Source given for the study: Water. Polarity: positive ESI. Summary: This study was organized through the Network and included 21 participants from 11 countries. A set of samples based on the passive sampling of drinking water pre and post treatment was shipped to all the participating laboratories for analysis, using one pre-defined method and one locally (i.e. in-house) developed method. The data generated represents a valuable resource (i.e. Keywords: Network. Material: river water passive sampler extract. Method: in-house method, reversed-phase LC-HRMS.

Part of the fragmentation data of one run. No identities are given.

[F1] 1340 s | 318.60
95.0840 409
95.0868 427
105.0664 445
105.0693 508
107.0820 466
119.0822 630
121.0976 471
129.0681 453
131.0840 455
133.0976 464
135.0777 470
143.0819 513
145.0991 528
145.1025 437
157.0990 513
159.0742 581
159.0795 837
159.0848 554
171.1148 757
185.0908 491
185.0966 541
193.1002 407
307.1548 913
307.1621 980
313.1752 742
313.1801 1000
315.1584 402
315.1908 463

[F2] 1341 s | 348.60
81.0698 529
95.0840 548
105.0664 635
107.0834 781
109.0991 659
119.0853 995
121.0992 646
131.0840 555
133.0960 557
133.0993 1000
135.0777 582
143.0836 530
145.0991 739
145.1025 597
147.1151 612
149.0935 556
149.0952 556
157.0990 693
159.0795 534
159.1132 716
159.1167 548
161.0921 555
171.1148 688
171.1184 535
173.1316 529
175.1101 527
183.1136 643
331.1883 671

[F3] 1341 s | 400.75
95.0827 641
105.0664 673
107.0834 980
109.0625 604
109.0991 744
119.0807 795
119.0853 861
121.0992 836
123.0769 760
133.0993 1000
135.0793 756
137.0937 630
145.0974 888
145.1008 660
147.1134 635
149.0952 655
157.0973 682
157.1008 634
159.1114 713
159.1167 744
171.1129 621
173.0910 676
183.1117 658
227.1405 719
373.1979 674
383.2259 622
387.1412 641
393.2226 668

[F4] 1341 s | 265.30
81.0686 433
81.0711 424
105.0678 1000
107.0849 490
119.0853 737
129.0681 578
131.0840 804
133.1009 530
141.0672 440
143.0819 706
145.0974 791
145.1008 751
155.0837 458
157.0973 705
157.1008 728
159.0813 409
159.1096 405
159.1132 523
159.1167 502
169.0988 562
169.1025 429
171.1129 592
171.1166 550
173.0928 408
183.1136 559
185.1329 428
197.1300 461
199.1100 401

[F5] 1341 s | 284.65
105.0664 911
107.0471 1000
107.0820 687
117.0670 486
119.0838 927
119.0868 622
121.0976 605
121.1007 490
129.0665 477
131.0808 542
131.0856 628
133.0993 633
143.0819 752
143.0853 689
145.0974 806
145.1008 707
147.1134 492
157.0990 891
159.0795 466
159.1132 506
159.1167 499
171.1148 678
173.0928 458
185.0947 504
185.1290 698
187.1114 480
197.1300 456
213.1241 536

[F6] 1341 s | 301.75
81.0698 477
93.0674 610
95.0854 535
105.0664 857
105.0693 829
107.0863 683
109.0991 487
119.0822 1000
119.0868 526
121.0992 586
129.0697 503
131.0808 589
131.0856 617
133.0960 547
133.1009 708
143.0819 518
143.0853 670
145.0957 557
145.0991 713
147.0776 527
157.0990 703
159.0795 526
171.1166 542
183.1155 544
185.1290 499
195.1148 493
197.1280 504
241.1213 491

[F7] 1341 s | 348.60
105.0678 1000
107.0805 661
107.0834 997
107.0863 652
119.0822 952
121.0621 594
121.0976 640
121.1007 594
131.0856 591
133.0993 799
135.0777 589
143.0836 757
145.0974 773
145.1008 905
147.1151 665
157.0973 720
157.1008 710
159.1132 799
161.0956 625
171.1129 802
173.0947 584
175.1082 596
183.1117 633
326.9608 802
326.9659 669
329.1730 772
331.1883 640
337.1783 637

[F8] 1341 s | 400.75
105.0678 733
107.0820 926
109.0976 780
119.0822 1000
121.0992 743
123.0769 814
133.0976 914
145.0974 792
145.1008 768
157.0973 714
159.0778 719
159.1114 733
159.1167 645
161.0938 637
171.1129 640
171.1166 655
173.0928 641
175.1101 639
185.1310 660
373.1925 737
373.1979 676
375.1994 643
377.1953 640
377.2035 652
385.1935 846
389.1852 699
389.1908 672
395.2129 733

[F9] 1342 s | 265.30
81.0673 397
93.0675 399
105.0665 773
107.0806 421
107.0849 551
109.1006 406
117.0686 393
119.0838 1000
129.0682 574
131.0808 578
131.0840 681
133.1009 605
143.0803 622
143.0853 675
145.0992 798
155.0838 688
156.0907 434
157.0991 843
157.1026 602
159.1150 489
165.0703 394
169.0970 583
169.1007 665
171.1148 743
173.0947 458
183.1137 563
187.1114 385
213.1242 412

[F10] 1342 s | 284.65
81.0686 489
91.0564 526
105.0679 656
105.0708 520
107.0849 580
117.0686 617
119.0838 877
121.0606 502
121.1007 500
129.0666 543
131.0840 746
133.0993 822
143.0786 542
143.0853 1000
145.1008 893
155.0820 587
155.0872 475
157.0956 475
157.1008 953
159.0796 505
159.1115 569
159.1150 560
161.0957 487
169.0989 654
171.1148 768
173.0984 494
181.0960 521
195.1129 474

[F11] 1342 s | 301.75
55.0533 707
95.0827 745
105.0665 983
105.0708 819
107.0835 947
119.0838 1000
121.0977 803
131.0824 879
133.0993 777
135.0761 651
135.0794 806
143.0836 942
145.1008 875
157.0991 987
157.1026 688
159.0814 633
159.1132 843
161.0957 842
169.0989 694
169.1044 708
171.1167 769
181.0960 652
193.1041 625
195.1109 616
197.1301 845
207.1149 655
209.1301 650
299.1959 629

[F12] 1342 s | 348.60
95.0841 706
105.0665 743
105.0693 736
107.0806 857
109.0992 692
119.0807 834
119.0838 962
121.0621 690
121.0992 673
123.0785 622
131.0840 1000
133.0993 990
135.0777 708
137.0921 629
143.0820 731
145.1008 971
147.0794 655
157.0991 774
159.1150 899
161.0921 796
169.1007 716
171.1130 803
183.1156 634
187.1095 778
211.1449 677
326.9660 657
326.9711 699
329.1732 749

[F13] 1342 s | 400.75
95.0841 643
105.0679 646
107.0835 1000
119.0838 938
121.0977 646
121.1023 644
123.0785 604
133.0977 916
135.0794 724
145.0958 650
145.0992 741
149.0936 607
157.0991 635
159.1132 782
161.0957 558
173.0947 578
173.1280 576
185.1310 775
187.1095 717
201.1259 604
213.1242 556
373.1682 606
373.1736 747
373.1845 650
373.1953 625
385.1964 760
387.2159 557
393.1949 554

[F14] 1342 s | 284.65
105.0679 1000
107.0806 679
107.0849 786
119.0838 939
121.0606 585
121.0977 865
131.0792 551
131.0840 626
133.1009 804
135.0777 553
143.0820 948
143.0853 714
145.0975 821
145.1008 774
147.1168 595
157.0973 879
157.1008 887
159.1150 791
165.0685 601
169.0989 700
171.1112 584
171.1167 776
183.1137 655
185.1291 610
187.1095 569
195.1149 568
197.1301 587
269.1481 578

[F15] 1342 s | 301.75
93.0675 621
95.0854 610
105.0665 852
107.0835 885
109.1006 729
119.0807 642
119.0838 799
121.0621 617
131.0808 723
131.0840 766
133.0993 811
135.0761 715
143.0820 1000
145.0958 695
145.0992 797
147.1134 713
157.1008 872
159.1150 774
159.1185 681
161.0921 641
183.1137 817
197.1340 593
209.1281 592
297.1475 628
297.1813 606
299.1595 672
299.1643 641
299.1983 614

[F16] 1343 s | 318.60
91.0524 413
105.0679 626
107.0835 515
119.0807 459
119.0838 447
121.0992 478
131.0808 445
131.0856 490
133.1009 511
143.0803 409
143.0836 472
145.0975 626
147.1134 434
157.0991 563
159.0778 510
159.0814 420
159.1132 580
169.0970 469
171.1148 517
197.1281 402
199.1121 407
201.1219 409
307.1573 888
307.1647 1000
313.1728 523
313.1803 432
315.1884 448
315.1935 435

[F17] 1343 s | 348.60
93.0675 581
105.0665 752
105.0693 756
107.0849 928
109.0992 617
119.0807 731
119.0838 1000
121.0977 723
131.0840 713
133.0977 670
135.0777 585
135.0810 708
135.1153 594
145.0992 889
147.1134 618
157.1008 825
159.1115 783
159.1150 782
161.0921 770
169.0989 648
171.1148 679
173.0947 594
175.1064 597
187.1114 581
229.1190 623
326.9609 732
326.9685 676
329.1681 595

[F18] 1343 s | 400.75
105.0679 667
107.0849 617
109.0977 595
119.0838 929
121.0992 602
123.0785 527
131.0840 569
133.1009 1000
135.0761 726
135.0826 624
145.0958 593
145.0992 786
147.0794 553
147.1151 490
157.0973 736
157.1026 545
159.1150 578
159.1203 533
161.0939 557
173.0966 470
177.0868 542
223.1404 470
373.1655 488
375.1832 507
375.2104 481
385.2019 534
387.1800 508
387.2187 500

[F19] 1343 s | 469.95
149.0953 690
435.2491 662
437.2401 763
438.2271 647
439.1827 666
439.2033 646
439.2180 878
439.2504 697
441.2122 806
441.2269 690
441.2328 681
443.2167 648
443.2345 687
445.2110 703
445.2199 1000
445.2259 646
447.2187 667
449.2161 746
451.2059 653
457.2079 662
457.2259 667
457.2679 704
459.2333 650
461.2121 666
463.2132 729
463.2404 810
465.2368 727
467.2345 675

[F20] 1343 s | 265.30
81.0686 540
91.0524 460
105.0679 994
107.0820 517
107.0849 571
117.0671 614
119.0823 939
121.0621 505
128.0574 398
129.0666 645
131.0824 661
133.0993 556
142.0745 404
143.0786 459
143.0837 752
145.0975 741
145.1009 724
147.1151 469
155.0838 525
157.0991 1000
159.1115 473
159.1150 603
169.0989 620
171.1149 686
171.1185 510
181.0998 442
183.1137 445
197.1301 426

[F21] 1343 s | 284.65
93.0688 587
95.0841 583
105.0650 685
105.0693 731
107.0820 906
119.0823 914
119.0854 957
131.0840 815
133.1009 693
135.0794 608
135.0826 543
143.0803 819
143.0837 750
145.0958 771
145.0992 938
147.0760 521
147.1134 541
157.0938 624
157.0991 1000
159.1150 874
161.0921 563
169.1007 594
171.1112 550
171.1167 630
173.0929 606
183.1137 562
201.1239 528
269.1504 570

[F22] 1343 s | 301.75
81.0686 457
105.0665 721
107.0835 570
119.0792 493
119.0838 731
121.0977 494
131.0840 604
133.0977 536
135.0810 596
142.0745 464
143.0820 865
143.0870 470
145.0958 617
145.0992 771
151.0732 475
157.0991 1000
159.1150 691
165.0469 451
169.0989 555
171.1130 642
173.0910 479
175.1064 460
183.1137 635
185.1291 518
209.1301 476
239.1352 525
299.1619 725
299.1668 518

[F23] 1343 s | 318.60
93.0688 432
95.0868 369
105.0679 442
105.0708 413
107.0791 420
107.0820 505
109.0992 406
119.0823 518
119.0854 526
121.0977 459
131.0824 356
133.0977 536
135.0826 452
135.1120 392
145.0992 606
157.0973 479
157.1009 361
159.0778 426
159.1133 367
169.0989 364
171.1167 396
173.1317 368
211.1082 467
307.1500 396
307.1549 707
307.1599 1000
313.1778 584
315.1860 407

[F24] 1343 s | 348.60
95.0854 507
105.0679 650
107.0806 629
107.0835 882
119.0823 837
121.0637 520
121.0992 650
123.0786 663
131.0808 579
133.0977 550
133.1009 550
135.0777 481
143.0837 517
145.0992 613
147.1151 481
157.0973 710
159.1133 641
161.0939 562
171.1112 577
171.1167 479
173.0947 519
183.1137 604
187.1057 577
187.1095 521
197.1321 573
326.9635 1000
326.9711 624
329.1707 672

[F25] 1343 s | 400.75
105.0665 611
107.0820 881
107.0849 851
109.0977 812
119.0808 745
119.0854 976
121.0992 1000
123.0770 601
131.0840 734
133.0993 861
135.0761 606
135.1153 625
145.0992 753
145.1026 668
147.1151 670
157.0991 808
159.1133 859
161.0921 627
161.0975 605
171.1149 667
171.1185 633
373.1981 616
373.2090 627
373.2144 608
379.1886 608
379.2214 632
383.2206 600
393.2033 614

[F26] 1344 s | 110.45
51.0216 134
53.0377 82
55.0533 124
55.9328 1000
56.9411 183
57.9327 646
58.0642 860
59.0720 270
59.9286 183
60.9852 56
62.9278 283
64.9258 70
65.0378 197
65.0412 64
67.0526 123
71.9285 240
72.9357 601
77.0384 301
79.0525 149
80.0467 73
81.0673 64
81.9355 887
91.0524 298
103.0487 56
103.0515 55
103.9542 60
105.0650 85
105.0679 89

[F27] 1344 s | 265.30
95.0827 512
105.0679 1000
107.0835 735
117.0671 576
119.0823 954
119.0854 746
121.0992 591
129.0666 680
131.0840 777
133.0977 551
133.1009 675
142.0762 531
143.0837 901
143.0887 525
145.0992 860
155.0785 564
155.0838 657
157.1026 827
159.1115 611
159.1150 700
165.0685 567
167.0804 566
169.0952 602
169.0989 624
171.1112 525
171.1167 853
181.0998 536
183.1137 585

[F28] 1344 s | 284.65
81.0673 517
105.0679 1000
107.0835 919
109.0992 570
119.0823 1000
119.0854 838
121.0977 532
123.0770 508
131.0840 793
133.0977 766
143.0837 721
143.0870 493
145.0992 832
147.0811 537
149.0953 491
155.0820 542
157.0956 621
157.1009 616
159.1150 728
161.0921 608
169.0989 556
171.1130 833
171.1167 704
173.0929 602
183.1118 521
183.1156 566
185.0948 533
187.1095 727

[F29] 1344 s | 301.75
93.0675 525
105.0679 667
107.0820 678
107.0849 691
119.0823 1000
121.0992 490
129.0666 497
131.0824 483
131.0857 595
133.0977 693
133.1009 634
143.0837 494
145.0992 849
155.0803 471
155.0855 477
157.0991 629
165.0469 593
169.0989 545
171.1149 519
183.1137 567
185.1310 736
195.1110 560
197.1301 520
207.1129 609
209.1301 481
225.1245 482
299.1911 577
299.1984 480

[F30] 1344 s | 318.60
69.0713 593
95.0841 610
105.0693 1000
107.0835 759
119.0838 913
121.1008 662
131.0824 641
133.0977 717
133.1009 609
135.0794 722
143.0820 644
145.0992 672
157.0973 747
157.1009 808
159.1115 655
159.1150 675
161.0921 593
171.1130 617
187.1134 673
195.1129 625
211.1061 627
211.1449 633
223.1467 776
237.1248 609
307.1672 771
313.1754 654
313.1803 746
315.1910 677

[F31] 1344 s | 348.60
105.0665 521
105.0693 583
107.0820 641
119.0854 1000
121.0992 535
123.0770 541
131.0824 583
133.0993 805
135.0777 718
143.0837 558
145.0958 686
145.1009 606
149.0936 637
157.0991 757
159.1115 564
159.1168 536
161.0921 538
169.0971 491
171.1130 868
173.0929 641
173.0984 498
175.1083 568
183.1137 500
291.2048 517
291.2096 556
326.9609 813
326.9711 645
329.1758 505

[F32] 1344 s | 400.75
95.0813 506
105.0693 583
107.0849 656
109.0992 712
119.0854 1000
121.0977 677
121.1008 602
131.0840 619
133.0993 575
135.0761 680
145.0992 722
147.1151 555
157.0991 562
159.1115 630
159.1150 581
161.0921 637
171.1130 511
175.1120 505
183.1137 585
381.1759 547
381.2006 577
383.2096 574
383.2179 565
385.2378 518
387.1967 511
389.1799 672
389.1882 643
393.2006 531

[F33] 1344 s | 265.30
91.0523 444
93.0674 473
95.0841 474
105.0679 1000
107.0849 649
119.0838 994
129.0682 722
131.0840 855
133.0977 678
142.0745 483
143.0820 812
145.0991 745
155.0803 458
155.0838 616
157.0956 688
157.0991 680
159.1097 487
159.1150 604
169.0989 607
171.1112 600
171.1148 583
173.0966 521
173.1298 515
183.1156 528
185.1310 508
199.1121 473
259.2518 492
259.2563 537

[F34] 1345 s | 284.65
81.0673 560
91.0537 526
93.0674 434
93.0702 512
95.0841 612
105.0664 667
105.0693 1000
107.0835 601
107.0864 559
119.0807 550
119.0853 774
121.1007 474
131.0840 486
133.0993 792
135.0793 477
143.0820 763
145.0941 494
145.0991 872
147.1134 451
157.0973 657
159.1132 560
159.1168 482
161.0939 607
171.1148 488
181.0998 454
183.1156 500
185.1291 496
195.1149 447

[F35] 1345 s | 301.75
88.0184 515
88.0223 636
105.0664 782
105.0693 767
107.0835 862
117.0656 547
119.0823 897
119.0853 719
121.0992 854
131.0824 546
133.0993 590
143.0820 775
143.0870 585
145.0991 844
156.0924 524
157.0956 521
157.1008 821
159.1150 669
159.1185 528
161.0903 512
165.0433 564
165.0469 573
165.0505 528
169.0989 1000
171.1148 515
183.1118 535
197.1301 623
299.1935 591

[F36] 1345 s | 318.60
81.0686 454
95.0841 581
105.0679 1000
107.0820 534
109.1006 506
119.0838 846
119.0869 636
121.0992 522
131.0824 670
133.0993 551
133.1009 551
135.0793 539
135.1152 458
143.0820 563
145.0991 657
157.0973 760
157.1008 760
159.0778 493
159.1150 506
161.0921 594
169.0989 463
169.1025 704
171.1148 560
183.1118 464
183.1156 521
313.1753 528
313.1827 626
315.1884 503

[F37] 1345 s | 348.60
93.0688 475
105.0664 773
107.0849 590
107.0878 463
109.0991 565
119.0823 1000
121.0992 648
131.0840 573
133.0977 652
135.0777 508
143.0836 515
145.0991 618
147.1134 461
149.0936 483
151.0714 502
157.0991 639
157.1026 624
159.1132 720
169.1007 462
171.1148 525
173.0929 496
173.1298 545
183.1136 567
185.1272 490
211.1102 541
291.2048 854
291.2120 487
326.9660 981

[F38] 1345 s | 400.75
105.0664 922
107.0835 967
109.0977 805
119.0838 1000
121.0621 660
121.0961 748
121.1007 760
123.0785 728
131.0824 733
131.0872 745
133.0977 822
135.0777 771
143.0853 822
145.0991 776
147.1117 684
147.1168 770
149.0936 711
157.0973 665
159.1132 905
161.0939 774
175.1120 670
183.1136 673
373.1899 894
373.1980 722
374.2646 684
379.2131 756
383.1931 694
397.2418 666

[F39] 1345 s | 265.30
81.0686 476
95.0841 461
105.0679 938
105.0708 734
107.0820 579
107.0864 578
119.0838 1000
129.0650 542
131.0840 823
133.0993 737
141.0689 538
142.0762 521
143.0836 929
145.0958 707
145.0991 716
147.0777 459
155.0855 683
157.0973 790
159.1132 661
169.1007 568
171.1148 782
173.0929 473
181.0960 461
183.1136 576
185.1291 479
211.1469 455
259.2495 619
259.2563 610

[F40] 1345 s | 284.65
81.0686 467
95.0827 459
105.0664 836
105.0693 669
107.0835 771
107.0864 562
119.0838 1000
121.0992 685
131.0840 822
133.0993 557
135.0793 537
143.0803 588
143.0836 555
145.0974 639
155.0872 530
157.0991 841
157.1043 482
159.1115 712
159.1168 642
169.0989 521
171.1148 607
173.0947 459
175.1083 558
183.1156 459
185.1291 671
195.1149 474
225.1603 471
231.1380 490

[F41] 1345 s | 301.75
88.0197 1000
93.0674 426
105.0664 432
105.0708 589
107.0820 538
107.0864 509
119.0807 566
119.0838 918
121.1007 614
131.0840 460
133.0993 562
143.0853 682
145.1008 721
157.0973 449
157.1008 717
159.0796 438
159.1150 592
159.1185 444
161.0921 501
165.0451 649
169.0970 672
171.1130 427
187.1114 608
195.1129 469
207.1129 477
297.1813 462
299.1595 457
299.1643 524

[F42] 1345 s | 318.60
105.0679 736
107.0849 658
119.0807 598
119.0853 899
121.0992 576
123.0785 656
131.0824 654
133.0977 592
133.1009 715
143.0836 1000
145.1008 558
149.0953 556
157.0991 716
159.1150 708
161.0921 593
169.0989 654
171.1130 557
173.0929 542
173.0966 561
183.1136 678
185.1291 604
197.0926 562
209.1342 633
223.1467 590
313.1753 781
313.1803 614
315.1934 577
315.1984 678

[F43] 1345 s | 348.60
105.0664 766
105.0693 675
107.0849 607
109.0977 516
119.0838 831
121.0976 682
131.0808 485
131.0840 543
133.0961 596
133.0993 705
133.1025 500
135.0777 486
143.0820 479
145.0991 768
157.0973 604
157.1008 522
159.1150 618
161.0939 470
171.1148 799
171.1185 582
173.0947 521
199.1081 500
211.1102 490
291.1976 476
291.2048 925
326.9634 1000
331.1833 546
333.1843 587

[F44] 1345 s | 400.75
95.0841 589
105.0664 643
105.0693 599
107.0835 938
109.0977 733
109.1006 760
119.0823 1000
119.0853 821
121.1007 878
131.0840 715
133.0961 665
133.0993 758
135.1152 617
145.0974 937
145.1008 642
147.1151 609
149.0936 603
157.0991 596
159.1150 900
163.1101 616
165.0901 689
173.0929 626
175.1064 639
373.2007 687
374.2701 685
375.2104 806
385.1936 669
385.1991 623

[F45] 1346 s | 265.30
91.0509 496
95.0840 467
105.0693 1000
107.0834 637
109.0991 430
117.0670 462
119.0837 861
129.0665 638
131.0839 885
133.0992 616
142.0744 428
143.0819 782
143.0869 597
145.1007 901
147.1133 400
155.0836 465
156.0906 534
157.0954 672
157.0990 883
159.1149 718
169.0969 523
171.1147 771
173.0928 424
181.1035 387
183.1135 562
183.1192 434
185.1309 456
259.2561 757

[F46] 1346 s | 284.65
81.0685 462
93.0674 475
95.0813 484
95.0854 492
105.0693 857
107.0849 757
109.0976 506
119.0822 885
121.0636 452
121.1007 521
129.0697 448
131.0823 609
133.0992 533
135.0776 478
143.0802 589
143.0835 502
143.0869 519
145.0974 1000
145.1007 868
157.0954 447
157.0990 533
159.1149 542
171.1129 495
175.1100 527
181.0978 554
183.1154 621
185.1309 465
195.1147 552

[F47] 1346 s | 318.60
81.0685 532
105.0693 849
107.0820 651
109.0976 534
119.0822 676
119.0853 908
121.0620 547
131.0823 585
131.0856 532
133.0992 729
135.0793 713
143.0819 784
145.0990 787
147.1133 640
149.0935 571
157.1007 1000
159.1149 641
171.1147 943
183.1135 703
187.1075 538
197.1280 722
199.1100 628
207.1148 555
241.1234 565
313.1701 606
313.1776 691
315.1758 532
315.1907 638

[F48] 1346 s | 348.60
95.0826 612
105.0678 615
107.0849 954
109.1005 555
119.0822 665
119.0853 698
121.0991 531
121.1022 513
131.0823 592
133.0992 602
135.0793 629
143.0819 536
145.1007 712
157.0954 540
157.0990 815
159.1131 530
159.1167 737
161.0938 652
169.0969 523
171.1129 526
173.0909 514
173.0946 578
185.1290 625
197.1339 542
291.2046 940
291.2094 919
326.9582 646
326.9658 1000

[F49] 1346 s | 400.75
105.0693 646
107.0834 968
109.0639 631
109.0976 629
119.0853 1000
121.0991 647
131.0839 648
133.0976 721
133.1008 773
135.0793 973
145.0974 970
147.1150 630
149.0935 606
157.0990 943
159.1131 873
159.1167 717
173.0928 606
201.1277 688
373.1761 919
374.2536 654
374.2644 848
374.2699 970
383.2231 605
385.2072 726
387.2102 624
391.1929 692
393.2114 761
395.2127 609

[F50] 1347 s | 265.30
95.0840 478
105.0664 964
105.0693 874
107.0820 665
107.0849 640
109.0991 580
119.0807 888
119.0837 1000
121.1007 479
129.0665 666
131.0839 879
133.0992 751
141.0671 564
143.0819 877
145.0974 755
145.1007 724
155.0802 619
157.0990 893
159.1131 783
161.0902 481
161.0938 520
169.0969 574
169.1006 764
171.1147 715
183.1135 734
201.1257 542
259.2471 499
259.2561 807

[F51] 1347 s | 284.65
55.0522 604
81.0685 503
95.0854 483
105.0664 718
105.0693 734
107.0834 672
119.0837 1000
121.1007 517
123.0769 488
129.0665 577
131.0823 625
131.0856 679
133.0992 646
143.0852 751
145.0974 863
157.0972 628
157.1007 762
159.1131 527
165.0468 449
171.1129 651
173.0928 490
175.1100 554
179.0838 499
183.1116 449
187.1075 507
197.1280 475
283.1256 638
283.1303 530
